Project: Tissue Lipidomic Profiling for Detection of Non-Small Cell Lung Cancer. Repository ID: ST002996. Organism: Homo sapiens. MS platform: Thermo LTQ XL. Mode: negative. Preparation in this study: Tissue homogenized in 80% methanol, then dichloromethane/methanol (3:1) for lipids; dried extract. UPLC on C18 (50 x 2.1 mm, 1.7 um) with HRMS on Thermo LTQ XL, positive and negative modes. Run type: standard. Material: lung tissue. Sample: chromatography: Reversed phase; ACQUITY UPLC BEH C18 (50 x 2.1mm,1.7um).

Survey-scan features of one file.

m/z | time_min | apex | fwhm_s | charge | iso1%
118.991 | 3.05 | 2.1e4 | 48 | - | -
122.031 | 3.05 | 1.9e4 | 192 | - | -
199.849 | 3.05 | 1.6e4 | 61 | - | -
338.197 | 3.07 | 1.5e4 | 18 | - | -
177.054 | 3.07 | 1.1e4 | 24 | - | -
103.038 | 3.09 | 2.2e4 | 102 | - | -
215.092 | 3.09 | 1.5e4 | 24 | - | -
175.958 | 3.09 | 1.4e4 | 19 | - | -
223.036 | 3.09 | 1.4e4 | 17 | - | -
440.911 | 3.09 | 1.3e4 | 10 | - | -
118.005 | 3.09 | 9.8e3 | 12 | - | -
193.050 | 3.11 | 1.6e4 | 27 | - | -
263.165 | 3.11 | 1.5e4 | 20 | - | -
168.055 | 3.11 | 1.4e4 | 37 | - | -
368.267 | 3.11 | 1.2e4 | 14 | - | -
582.880 | 3.11 | 9.8e3 | 13 | - | -
195.066 | 3.13 | 2.3e4 | 67 | - | -
223.010 | 3.13 | 2.0e4 | 63 | - | -
223.797 | 3.13 | 1.8e4 | 38 | - | -
186.066 | 3.13 | 1.4e4 | 23 | - | -
147.055 | 3.13 | 1.2e4 | 6 | - | -
414.912 | 3.13 | 1.2e4 | 10 | - | -
280.982 | 3.15 | 1.5e4 | 17 | - | -
165.054 | 3.15 | 1.4e4 | 6 | - | -
199.025 | 3.15 | 1.3e4 | 19 | - | -
471.982 | 3.15 | 1.2e4 | 11 | - | -
648.913 | 3.17 | 2.2e4 | 32 | - | -
153.054 | 3.17 | 2.0e4 | 10 | - | -
200.056 | 3.17 | 1.5e4 | 32 | - | -
136.002 | 3.17 | 1.5e4 | 88 | - | -
233.102 | 3.17 | 1.2e4 | 12 | - | -
239.128 | 3.19 | 1.8e4 | 138 | - | -
166.907 | 3.19 | 1.6e4 | 58 | - | -
209.046 | 3.19 | 1.3e4 | 7 | - | -
210.077 | 3.19 | 1.3e4 | 18 | - | -
195.101 | 3.19 | 1.3e4 | 11 | - | -
127.997 | 3.19 | 1.0e4 | 8 | - | -
318.737 | 3.21 | 1.5e4 | 42 | - | -
149.982 | 3.21 | 1.3e4 | 12 | - | -
206.020 | 3.23 | 1.7e4 | 13 | - | -
170.045 | 3.23 | 1.6e4 | 133 | - | -
582.509 | 3.23 | 1.1e4 | 13 | - | -
311.201 | 3.25 | 1.9e4 | 54 | - | -
280.938 | 3.25 | 1.2e4 | 15 | - | -
208.061 | 3.25 | 1.1e4 | 13 | - | -
150.018 | 3.27 | 2.0e4 | 162 | - | -
179.020 | 3.27 | 1.5e4 | 76 | - | -
255.843 | 3.27 | 1.5e4 | 55 | - | -
294.948 | 3.27 | 1.4e4 | 7 | - | -
188.886 | 3.27 | 1.2e4 | 20 | - | -
204.992 | 3.27 | 1.2e4 | 19 | - | -
147.055 | 3.29 | 1.8e4 | 6 | - | -
138.055 | 3.29 | 1.7e4 | 15 | - | -
124.039 | 3.29 | 1.5e4 | 15 | - | -
168.019 | 3.29 | 1.0e4 | 12 | - | -
222.877 | 3.31 | 1.5e4 | 11 | - | -
139.997 | 3.31 | 1.4e4 | 9 | - | -
184.889 | 3.31 | 1.2e4 | 11 | - | -
214.144 | 3.31 | 1.2e4 | 7 | - | -
289.055 | 3.31 | 1.1e4 | 13 | - | -
143.035 | 3.33 | 2.4e4 | 14 | - | -
102.008 | 3.33 | 1.7e4 | 92 | - | -
197.958 | 3.33 | 1.0e4 | 11 | - | -
699.477 | 3.35 | 1.8e4 | 12 | - | -
161.893 | 3.35 | 1.4e4 | 44 | - | -
423.327 | 3.37 | 2.1e4 | 92 | - | -
243.015 | 3.37 | 1.6e4 | 73 | - | -
177.091 | 3.37 | 1.4e4 | 36 | - | -
141.091 | 3.37 | 1.4e4 | 54 | - | -
383.316 | 3.39 | 2.0e4 | 95 | - | -
186.013 | 3.39 | 1.9e4 | 20 | - | -
138.868 | 3.39 | 1.8e4 | 13 | - | -
165.029 | 3.39 | 1.6e4 | 17 | - | -
325.217 | 3.39 | 1.6e4 | 27 | - | -
192.004 | 3.39 | 1.4e4 | 13 | - | -
176.034 | 3.39 | 1.0e4 | 7 | - | -
157.871 | 3.41 | 2.2e4 | 39 | - | -
700.907 | 3.41 | 1.9e4 | 14 | - | -
207.102 | 3.41 | 1.9e4 | 114 | - | -
178.864 | 3.41 | 1.8e4 | 25 | - | -
226.036 | 3.41 | 1.8e4 | 21 | - | -
218.970 | 3.41 | 1.5e4 | 30 | - | -
356.920 | 3.41 | 1.1e4 | 15 | - | -
200.056 | 3.41 | 1.1e4 | 6 | - | -
149.045 | 3.43 | 1.9e4 | 180 | - | -
493.241 | 3.43 | 1.9e4 | 18 | - | -
165.054 | 3.43 | 1.6e4 | 17 | - | -
180.988 | 3.43 | 1.3e4 | 26 | - | -
153.054 | 3.45 | 1.8e4 | 89 | - | -
368.267 | 3.45 | 1.5e4 | 25 | - | -
166.907 | 3.45 | 1.4e4 | 15 | - | -
178.050 | 3.45 | 1.2e4 | 8 | - | -
221.841 | 3.47 | 2.4e4 | 19 | - | -
243.159 | 3.47 | 2.1e4 | 182 | - | -
154.050 | 3.47 | 2.1e4 | 67 | - | -
137.038 | 3.47 | 2.0e4 | 20 | - | -
201.924 | 3.47 | 2.0e4 | 13 | - | -
229.873 | 3.47 | 2.0e4 | 8 | - | -
180.861 | 3.47 | 1.7e4 | 64 | - | -
226.892 | 3.47 | 1.7e4 | 20 | - | -
342.947 | 3.47 | 1.6e4 | 20 | - | -
338.994 | 3.47 | 1.6e4 | 7 | - | -
198.040 | 3.47 | 1.5e4 | 42 | - | -
146.922 | 3.47 | 1.4e4 | 13 | - | -
180.922 | 3.47 | 1.4e4 | 10 | - | -
138.054 | 3.47 | 1.3e4 | 18 | - | -
495.303 | 3.49 | 2.3e4 | 13 | - | -
196.943 | 3.49 | 1.7e4 | 19 | - | -
214.144 | 3.49 | 1.7e4 | 42 | - | -
163.846 | 3.49 | 1.6e4 | 12 | - | -
163.998 | 3.49 | 1.5e4 | 52 | - | -
440.911 | 3.49 | 1.4e4 | 36 | - | -
313.054 | 3.49 | 1.3e4 | 12 | - | -
147.055 | 3.49 | 1.3e4 | 12 | - | -
275.824 | 3.51 | 1.3e4 | 7 | - | -
186.004 | 3.53 | 1.6e4 | 17 | - | -
367.906 | 3.53 | 1.4e4 | 8 | - | -
755.097 | 3.55 | 1.8e4 | 6 | - | -
223.097 | 3.55 | 1.4e4 | 10 | - | -
168.029 | 3.55 | 1.3e4 | 14 | - | -
143.034 | 3.57 | 2.2e4 | 8 | - | -
403.264 | 3.57 | 1.6e4 | 13 | - | -
159.055 | 3.57 | 1.3e4 | 20 | - | -
226.036 | 3.57 | 1.2e4 | 10 | - | -
184.949 | 3.59 | 1.8e4 | 55 | - | -
170.045 | 3.59 | 1.8e4 | 36 | - | -
263.165 | 3.59 | 1.8e4 | 50 | - | -
325.217 | 3.59 | 1.7e4 | 17 | - | -
192.004 | 3.59 | 1.6e4 | 29 | - | -
117.027 | 3.59 | 1.4e4 | 11 | - | -
187.888 | 3.59 | 1.3e4 | 23 | - | -
162.066 | 3.59 | 1.3e4 | 15 | - | -
162.001 | 3.59 | 1.2e4 | 7 | - | -
170.071 | 3.59 | 1.1e4 | 10 | - | -
258.959 | 3.61 | 2.2e4 | 26 | - | -
167.835 | 3.61 | 1.5e4 | 37 | - | -
166.050 | 3.63 | 1.5e4 | 13 | - | -
186.013 | 3.63 | 1.4e4 | 8 | - | -
138.029 | 3.63 | 1.2e4 | 8 | - | -
173.009 | 3.67 | 2.0e4 | 76 | - | -
184.050 | 3.67 | 1.6e4 | 176 | - | -
211.097 | 3.67 | 1.5e4 | 49 | - | -
289.055 | 3.67 | 1.4e4 | 13 | - | -
140.010 | 3.67 | 1.3e4 | 6 | - | -
392.930 | 3.67 | 1.3e4 | 8 | - | -
190.025 | 3.67 | 1.0e4 | 9 | - | -
193.050 | 3.69 | 1.3e4 | 13 | - | -
230.020 | 3.69 | 1.3e4 | 9 | - | -
210.041 | 3.69 | 1.2e4 | 12 | - | -
161.893 | 3.71 | 1.7e4 | 20 | - | -
247.035 | 3.71 | 1.3e4 | 9 | - | -
102.008 | 3.71 | 1.3e4 | 21 | - | -
403.264 | 3.73 | 1.2e4 | 15 | - | -
204.029 | 3.75 | 2.2e4 | 24 | - | -
179.034 | 3.75 | 2.2e4 | 186 | - | -
249.149 | 3.75 | 1.5e4 | 86 | - | -
178.013 | 3.75 | 1.4e4 | 12 | - | -
211.133 | 3.75 | 1.2e4 | 8 | - | -
177.091 | 3.77 | 1.5e4 | 38 | - | -
280.982 | 3.77 | 1.4e4 | 35 | - | -
250.144 | 3.77 | 1.3e4 | 31 | - | -
241.144 | 3.77 | 1.2e4 | 33 | - | -
139.997 | 3.77 | 1.2e4 | 7 | - | -
200.020 | 3.77 | 1.0e4 | 6 | - | -
177.054 | 3.77 | 9.9e3 | 8 | - | -
174.030 | 3.79 | 1.4e4 | 14 | - | -
243.196 | 3.79 | 1.0e4 | 9 | - | -
280.938 | 3.79 | 1.0e4 | 14 | - | -
574.322 | 3.81 | 2.4e4 | 74 | - | -
257.175 | 3.81 | 2.0e4 | 89 | - | -
252.016 | 3.81 | 1.6e4 | 174 | - | -
209.045 | 3.81 | 1.4e4 | 5 | - | -
253.144 | 3.81 | 1.2e4 | 21 | - | -
125.995 | 3.83 | 1.5e4 | 12 | - | -
129.969 | 3.83 | 1.5e4 | 101 | - | -
240.999 | 3.83 | 1.4e4 | 58 | - | -
582.509 | 3.83 | 1.3e4 | 10 | - | -
178.864 | 3.83 | 1.3e4 | 7 | - | -
331.106 | 3.83 | 1.2e4 | 25 | - | -
184.061 | 3.85 | 1.7e4 | 62 | - | -
236.028 | 3.85 | 1.6e4 | 75 | - | -
231.983 | 3.85 | 1.4e4 | 13 | - | -
309.207 | 3.85 | 1.4e4 | 33 | - | -
157.871 | 3.85 | 1.4e4 | 42 | - | -
208.061 | 3.85 | 1.2e4 | 14 | - | -
119.000 | 3.85 | 1.1e4 | 20 | - | -
746.487 | 3.85 | 9.3e3 | 6 | - | -
164.045 | 3.87 | 1.7e4 | 41 | - | -
219.983 | 3.87 | 1.4e4 | 12 | - | -
271.191 | 3.87 | 1.0e4 | 8 | - | -
135.055 | 3.89 | 1.3e4 | 23 | - | -
648.914 | 3.89 | 1.3e4 | 21 | - | -
219.014 | 3.89 | 1.3e4 | 13 | - | -
149.982 | 3.89 | 1.2e4 | 26 | - | -
199.133 | 3.89 | 1.2e4 | 8 | - | -
671.466 | 3.91 | 1.4e4 | 6 | - | -
213.076 | 3.91 | 1.3e4 | 21 | - | -
368.267 | 3.91 | 1.1e4 | 11 | - | -
205.024 | 3.91 | 1.1e4 | 5 | - | -
151.050 | 3.93 | 1.2e4 | 23 | - | -
227.092 | 3.93 | 1.2e4 | 11 | - | -
460.330 | 3.95 | 2.4e4 | 86 | - | -
452.922 | 3.95 | 1.8e4 | 61 | - | -
176.045 | 3.95 | 1.7e4 | 62 | - | -
163.998 | 3.95 | 1.4e4 | 18 | - | -
184.949 | 3.95 | 1.2e4 | 11 | - | -
186.066 | 3.95 | 1.1e4 | 16 | - | -
266.951 | 3.97 | 2.1e4 | 139 | - | -
218.970 | 3.97 | 1.3e4 | 18 | - | -
179.020 | 3.97 | 1.0e4 | 7 | - | -
161.977 | 3.97 | 9.2e3 | 7 | - | -
217.988 | 3.99 | 1.6e4 | 62 | - | -
139.997 | 3.99 | 1.2e4 | 14 | - | -
280.938 | 3.99 | 1.2e4 | 11 | - | -
520.909 | 3.99 | 1.1e4 | 12 | - | -
169.833 | 3.99 | 8.9e3 | 6 | - | -
136.890 | 4.01 | 1.7e4 | 18 | - | -
222.027 | 4.01 | 1.5e4 | 51 | - | -
311.201 | 4.01 | 1.5e4 | 70 | - | -
149.987 | 4.01 | 1.4e4 | 18 | - | -
249.149 | 4.01 | 1.3e4 | 13 | - | -
165.029 | 4.01 | 1.0e4 | 14 | - | -
264.766 | 4.03 | 1.6e4 | 75 | - | -
714.492 | 4.03 | 1.3e4 | 8 | - | -
202.025 | 4.03 | 1.3e4 | 11 | - | -
271.191 | 4.03 | 1.1e4 | 7 | - | -
231.015 | 4.05 | 2.1e4 | 288 | - | -
217.026 | 4.05 | 2.0e4 | 125 | - | -
207.066 | 4.05 | 1.7e4 | 149 | - | -
168.055 | 4.05 | 1.5e4 | 29 | - | -
141.091 | 4.05 | 1.3e4 | 8 | - | -
700.481 | 4.05 | 1.2e4 | 16 | - | -
195.003 | 4.05 | 1.2e4 | 20 | - | -
201.076 | 4.07 | 2.2e4 | 23 | - | -
318.737 | 4.07 | 1.7e4 | 25 | - | -
166.050 | 4.07 | 1.6e4 | 12 | - | -
178.025 | 4.07 | 1.5e4 | 13 | - | -
156.065 | 4.07 | 1.5e4 | 45 | - | -
471.982 | 4.07 | 1.3e4 | 17 | - | -
221.842 | 4.07 | 1.3e4 | 8 | - | -
140.010 | 4.07 | 1.2e4 | 32 | - | -
493.242 | 4.09 | 1.4e4 | 21 | - | -
112.981 | 4.09 | 1.3e4 | 11 | - | -
160.039 | 4.09 | 1.1e4 | 9 | - | -
789.548 | 4.09 | 1.0e4 | 8 | - | -
196.026 | 4.09 | 1.0e4 | 15 | - | -
165.054 | 4.11 | 1.6e4 | 39 | - | -
328.976 | 4.11 | 1.6e4 | 23 | - | -
180.981 | 4.11 | 1.4e4 | 36 | - | -
247.809 | 4.11 | 1.2e4 | 6 | - | -
150.018 | 4.13 | 1.7e4 | 57 | - | -
215.091 | 4.13 | 1.7e4 | 30 | - | -
252.088 | 4.13 | 1.4e4 | 32 | - | -
102.008 | 4.15 | 1.6e4 | 80 | - | -
126.029 | 4.15 | 1.6e4 | 60 | - | -
298.957 | 4.15 | 1.3e4 | 62 | - | -
147.055 | 4.15 | 1.3e4 | 43 | - | -
243.196 | 4.15 | 1.2e4 | 9 | - | -
163.060 | 4.17 | 2.1e4 | 113 | - | -
197.045 | 4.17 | 1.7e4 | 129 | - | -
164.894 | 4.17 | 1.5e4 | 43 | - | -
209.046 | 4.17 | 1.4e4 | 19 | - | -
199.025 | 4.17 | 1.3e4 | 60 | - | -
135.055 | 4.17 | 1.2e4 | 11 | - | -
149.034 | 4.18 | 2.4e4 | 110 | - | -
206.020 | 4.18 | 1.9e4 | 62 | - | -
124.039 | 4.18 | 1.7e4 | 42 | - | -
186.013 | 4.18 | 1.4e4 | 56 | - | -
184.888 | 4.18 | 1.4e4 | 51 | - | -
255.843 | 4.18 | 1.3e4 | 23 | - | -
221.030 | 4.18 | 1.3e4 | 45 | - | -
223.036 | 4.18 | 1.1e4 | 23 | - | -
356.919 | 4.20 | 1.5e4 | 38 | - | -
191.020 | 4.20 | 1.2e4 | 23 | - | -
168.004 | 4.20 | 1.2e4 | 24 | - | -
166.907 | 4.20 | 1.1e4 | 15 | - | -
178.013 | 4.20 | 9.5e3 | 18 | - | -
239.128 | 4.22 | 2.0e4 | 85 | - | -
223.010 | 4.22 | 1.8e4 | 45 | - | -
108.019 | 4.22 | 1.6e4 | 6 | - | -
132.922 | 4.22 | 1.6e4 | 103 | - | -
138.868 | 4.22 | 1.5e4 | 9 | - | -
195.102 | 4.22 | 1.4e4 | 8 | - | -
197.958 | 4.22 | 1.1e4 | 13 | - | -
186.997 | 4.24 | 2.0e4 | 37 | - | -
158.892 | 4.24 | 1.6e4 | 69 | - | -
221.081 | 4.24 | 1.6e4 | 67 | - | -
189.888 | 4.24 | 1.3e4 | 29 | - | -
198.040 | 4.26 | 1.4e4 | 14 | - | -
230.020 | 4.26 | 1.2e4 | 17 | - | -
184.949 | 4.28 | 1.5e4 | 25 | - | -
201.041 | 4.30 | 1.9e4 | 50 | - | -
200.020 | 4.30 | 1.2e4 | 8 | - | -
161.977 | 4.32 | 1.3e4 | 35 | - | -
191.034 | 4.32 | 1.3e4 | 18 | - | -
119.000 | 4.32 | 1.2e4 | 10 | - | -
218.970 | 4.34 | 1.4e4 | 11 | - | -
139.997 | 4.34 | 1.3e4 | 20 | - | -
127.997 | 4.34 | 1.1e4 | 31 | - | -
212.848 | 4.34 | 1.1e4 | 8 | - | -
127.896 | 4.36 | 1.8e4 | 47 | - | -
170.018 | 4.36 | 1.6e4 | 45 | - | -
219.878 | 4.36 | 1.4e4 | 33 | - | -
241.144 | 4.36 | 1.2e4 | 26 | - | -
200.056 | 4.36 | 1.2e4 | 8 | - | -
154.050 | 4.38 | 1.9e4 | 87 | - | -
211.133 | 4.38 | 1.8e4 | 32 | - | -
184.061 | 4.38 | 1.7e4 | 51 | - | -
214.144 | 4.38 | 1.7e4 | 11 | - | -
136.890 | 4.38 | 1.6e4 | 31 | - | -
257.959 | 4.38 | 1.5e4 | 23 | - | -
250.144 | 4.38 | 1.3e4 | 14 | - | -
204.992 | 4.38 | 1.1e4 | 17 | - | -
222.877 | 4.40 | 1.6e4 | 69 | - | -
695.466 | 4.40 | 1.3e4 | 21 | - | -
168.019 | 4.40 | 1.3e4 | 10 | - | -
407.168 | 4.40 | 1.1e4 | 13 | - | -
187.061 | 4.42 | 1.9e4 | 232 | - | -
212.881 | 4.42 | 1.5e4 | 37 | - | -
180.003 | 4.42 | 1.4e4 | 18 | - | -
141.091 | 4.42 | 1.2e4 | 12 | - | -
178.864 | 4.42 | 1.1e4 | 21 | - | -
186.887 | 4.42 | 1.1e4 | 31 | - | -
392.930 | 4.42 | 1.0e4 | 10 | - | -
176.034 | 4.44 | 1.3e4 | 11 | - | -
191.020 | 4.44 | 1.2e4 | 13 | - | -
468.135 | 4.46 | 1.2e4 | 11 | - | -
207.004 | 4.48 | 1.2e4 | 13 | - | -
414.912 | 4.48 | 1.2e4 | 18 | - | -
582.510 | 4.50 | 1.6e4 | 24 | - | -
289.055 | 4.50 | 1.5e4 | 41 | - | -
318.737 | 4.50 | 1.3e4 | 13 | - | -
147.030 | 4.52 | 1.5e4 | 37 | - | -
213.076 | 4.52 | 1.4e4 | 29 | - | -
215.092 | 4.52 | 1.4e4 | 30 | - | -
175.014 | 4.52 | 1.3e4 | 26 | - | -
177.091 | 4.52 | 1.2e4 | 10 | - | -
186.066 | 4.52 | 1.1e4 | 35 | - | -
209.976 | 4.52 | 1.1e4 | 8 | - | -
128.009 | 4.52 | 1.1e4 | 13 | - | -
294.950 | 4.54 | 2.0e4 | 49 | - | -
161.893 | 4.54 | 1.8e4 | 46 | - | -
170.045 | 4.54 | 1.8e4 | 225 | - | -
195.854 | 4.54 | 1.6e4 | 30 | - | -
243.196 | 4.54 | 1.2e4 | 19 | - | -
257.212 | 4.54 | 8.7e3 | 10 | - | -
249.149 | 4.56 | 1.5e4 | 6 | - | -
154.024 | 4.56 | 1.0e4 | 7 | - | -
143.034 | 4.58 | 2.3e4 | 13 | - | -
446.905 | 4.58 | 1.9e4 | 62 | - | -
112.988 | 4.58 | 1.6e4 | 55 | - | -
125.995 | 4.58 | 1.4e4 | 13 | - | -
493.241 | 4.58 | 1.3e4 | 21 | - | -
157.870 | 4.58 | 1.2e4 | 8 | - | -
125.899 | 4.60 | 2.2e4 | 6 | - | -
198.040 | 4.60 | 1.7e4 | 26 | - | -
210.041 | 4.60 | 1.3e4 | 21 | - | -
789.548 | 4.60 | 1.2e4 | 13 | - | -
200.009 | 4.60 | 1.2e4 | 12 | - | -
220.876 | 4.60 | 1.1e4 | 17 | - | -
252.844 | 4.62 | 1.8e4 | 7 | - | -
280.938 | 4.62 | 1.3e4 | 19 | - | -
223.010 | 4.64 | 1.5e4 | 12 | - | -
207.102 | 4.66 | 1.8e4 | 95 | - | -
164.894 | 4.66 | 1.6e4 | 21 | - | -
186.004 | 4.66 | 1.5e4 | 87 | - | -
165.054 | 4.66 | 1.3e4 | 25 | - | -
166.050 | 4.66 | 1.1e4 | 10 | - | -
151.050 | 4.66 | 1.1e4 | 8 | - | -
162.066 | 4.66 | 1.1e4 | 8 | - | -
814.474 | 4.68 | 2.0e4 | 62 | - | -
219.015 | 4.68 | 2.0e4 | 18 | - | -
178.025 | 4.68 | 1.8e4 | 38 | - | -
133.003 | 4.68 | 1.3e4 | 6 | - | -
211.133 | 4.68 | 1.2e4 | 27 | - | -
192.889 | 4.70 | 1.1e4 | 10 | - | -
231.983 | 4.72 | 1.9e4 | 49 | - | -
183.003 | 4.72 | 1.9e4 | 39 | - | -
243.015 | 4.72 | 1.6e4 | 85 | - | -
180.860 | 4.72 | 1.4e4 | 20 | - | -
177.091 | 4.72 | 1.2e4 | 10 | - | -
164.835 | 4.74 | 2.3e4 | 18 | - | -
217.864 | 4.74 | 2.0e4 | 18 | - | -
161.023 | 4.74 | 1.5e4 | 14 | - | -
156.065 | 4.74 | 1.3e4 | 16 | - | -
178.864 | 4.74 | 1.2e4 | 7 | - | -
166.040 | 4.74 | 1.1e4 | 23 | - | -
124.039 | 4.76 | 1.5e4 | 33 | - | -
252.994 | 4.76 | 1.1e4 | 14 | - | -
308.934 | 4.76 | 9.3e3 | 14 | - | -
141.091 | 4.78 | 1.6e4 | 36 | - | -
168.029 | 4.78 | 1.4e4 | 19 | - | -
392.929 | 4.78 | 1.4e4 | 10 | - | -
334.939 | 4.78 | 1.2e4 | 14 | - | -
160.025 | 4.78 | 1.1e4 | 10 | - | -
180.004 | 4.80 | 1.8e4 | 12 | - | -
214.144 | 4.80 | 1.6e4 | 66 | - | -
177.029 | 4.82 | 1.9e4 | 148 | - | -
195.101 | 4.82 | 1.6e4 | 52 | - | -
221.081 | 4.82 | 1.5e4 | 12 | - | -
